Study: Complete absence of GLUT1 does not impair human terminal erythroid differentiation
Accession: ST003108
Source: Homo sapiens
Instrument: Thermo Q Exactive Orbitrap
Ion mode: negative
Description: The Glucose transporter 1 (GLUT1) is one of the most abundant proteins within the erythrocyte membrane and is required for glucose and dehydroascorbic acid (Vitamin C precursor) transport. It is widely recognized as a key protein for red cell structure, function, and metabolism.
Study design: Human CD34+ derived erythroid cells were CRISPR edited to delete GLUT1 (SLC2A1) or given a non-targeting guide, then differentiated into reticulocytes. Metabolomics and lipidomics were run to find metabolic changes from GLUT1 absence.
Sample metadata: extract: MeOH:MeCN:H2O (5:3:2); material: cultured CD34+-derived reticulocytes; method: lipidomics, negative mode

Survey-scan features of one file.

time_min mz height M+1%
2.56 922.5666 2.7e4 -
2.56 628.3617 2.7e4 -
2.56 768.5028 2.0e4 -
2.57 725.4273 9.7e4 58
2.57 478.2936 5.4e4 -
2.57 734.4600 4.8e4 -
2.58 619.3855 1.4e5 61
2.58 381.3372 9.2e4 -
2.58 624.3894 6.4e4 -
2.58 365.2185 5.5e4 -
2.58 306.2008 3.9e4 -
2.58 413.2909 3.7e4 -
2.58 904.5549 3.5e4 71
2.59 437.3272 1.7e5 -
2.59 716.4010 1.4e5 -
2.59 431.3166 1.1e5 -
2.59 437.2673 9.9e4 -
2.59 565.3659 6.7e4 -
2.59 876.5233 6.4e4 54
2.59 680.4149 6.2e4 -
2.59 184.0971 4.8e4 -
2.59 909.5911 4.4e4 -
2.59 255.1350 3.6e4 -
2.59 286.1660 3.4e4 -
2.59 872.4936 3.0e4 -
2.59 231.1347 2.3e4 -
2.59 127.0499 2.2e4 -
2.61 874.5078 1.1e5 39
2.61 750.4048 1.1e5 48
2.61 743.4348 1.0e5 -
2.61 596.3550 1.0e5 -
2.61 717.4479 9.3e4 -
2.61 371.0655 6.8e4 -
2.61 588.3673 6.8e4 -
2.61 485.3476 6.4e4 -
2.61 748.4376 5.3e4 -
2.61 594.1225 3.8e4 -
2.61 237.1129 3.3e4 -
2.61 301.1445 3.2e4 -
2.61 948.5801 3.2e4 -
2.61 846.5152 3.1e4 -
2.61 183.0039 3.0e4 -
2.61 425.1852 2.5e4 -
2.61 241.1442 1.9e4 -
2.61 285.2072 1.7e4 -
2.63 608.3937 1.2e5 -
2.63 539.3377 9.6e4 -
2.63 301.2171 7.7e4 -
2.63 590.3817 6.3e4 -
2.63 636.3873 5.9e4 -
2.63 906.5711 5.2e4 58
2.63 818.4824 3.9e4 -
2.63 450.2986 3.9e4 -
2.63 902.5387 3.2e4 -
2.63 968.1939 3.2e4 -
2.63 534.4094 3.2e4 -
2.63 732.4456 3.2e4 -
2.63 453.1686 3.1e4 -
2.63 744.1405 2.8e4 66
2.63 131.0701 2.8e4 -
2.63 241.1081 2.1e4 -
2.63 176.0820 2.1e4 -
2.63 168.0655 2.0e4 -
2.64 864.5602 1.0e5 73
2.65 489.3433 1.4e5 29
2.65 638.4038 1.1e5 -
2.65 604.3621 8.3e4 -
2.65 724.4773 4.0e4 -
2.65 894.6008 3.5e4 -
2.66 768.5036 1.7e5 -
2.66 717.4088 7.5e4 -
2.66 804.5036 3.7e4 -
2.66 846.5505 1.4e5 59
2.66 850.5794 1.2e5 -
2.66 499.3640 8.2e4 -
2.68 429.1072 1.7e5 -
2.68 669.4586 1.3e5 -
2.68 412.3430 1.2e5 -
2.68 880.5919 1.2e5 -
2.68 200.8582 1.1e5 -
2.68 146.8622 8.8e4 -
2.68 802.4885 7.0e4 -
2.68 722.4621 6.4e4 -
2.68 194.9051 6.1e4 -
2.68 828.5033 5.3e4 -
2.68 215.0093 4.8e4 -
2.68 141.0907 3.9e4 -
2.68 171.0653 3.5e4 -
2.68 173.0808 2.7e4 -
2.68 158.0812 2.3e4 -
2.70 419.2390 1.6e5 -
2.70 397.2439 1.6e5 -
2.70 435.3146 1.4e5 -
2.70 566.3825 1.3e5 41
2.70 313.1918 1.3e5 -
2.70 407.3275 1.1e5 -
2.70 351.2205 1.0e5 -
2.70 370.2958 9.1e4 -
2.70 965.1960 9.1e4 -
2.70 561.4370 8.4e4 -
